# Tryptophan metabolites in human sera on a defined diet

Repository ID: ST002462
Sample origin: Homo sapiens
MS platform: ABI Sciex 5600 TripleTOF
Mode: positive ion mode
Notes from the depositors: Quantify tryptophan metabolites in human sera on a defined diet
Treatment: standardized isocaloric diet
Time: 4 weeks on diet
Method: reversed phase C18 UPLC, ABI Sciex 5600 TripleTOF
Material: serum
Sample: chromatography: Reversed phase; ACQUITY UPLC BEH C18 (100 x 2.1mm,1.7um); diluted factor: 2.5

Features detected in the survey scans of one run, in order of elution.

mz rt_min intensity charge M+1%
264.300 17.48 2.0e2 - -
405.329 17.48 1.6e2 - -
226.202 17.48 1.2e2 - -
185.174 17.52 6.6e2 - -
199.190 17.52 6.4e2 - -
149.148 17.52 5.8e2 - -
177.182 17.52 4.5e2 - -
401.391 17.52 4.5e2 - -
135.130 17.52 4.2e2 - -
95.093 17.52 4.2e2 - -
181.177 17.52 3.6e2 - -
165.181 17.52 3.6e2 - -
139.126 17.52 3.2e2 - -
109.111 17.52 3.1e2 - -
195.196 17.52 3.0e2 - -
137.145 17.52 3.0e2 - -
123.128 17.52 2.9e2 - -
128.119 17.52 2.6e2 - -
125.107 17.52 2.4e2 - -
284.824 17.52 2.2e2 - -
111.090 17.52 1.9e2 - -
85.108 17.52 1.7e2 - -
367.380 17.52 1.3e2 - -
97.072 17.52 9.8e1 - -
167.161 17.56 7.8e2 - -
121.111 17.56 3.1e2 - -
495.395 17.60 1.1e3 - -
352.223 17.60 7.3e2 - -
311.189 17.60 6.8e2 - -
171.155 17.60 6.1e2 - -
313.184 17.60 5.5e2 - -
157.138 17.60 5.4e2 - -
293.214 17.60 4.7e2 - -
367.228 17.60 3.3e2 - -
450.423 17.60 3.2e2 - -
143.122 17.60 3.2e2 - -
471.406 17.60 3.2e2 - -
153.143 17.60 3.0e2 - -
213.209 17.60 2.2e2 - -
351.337 17.60 1.6e2 - -
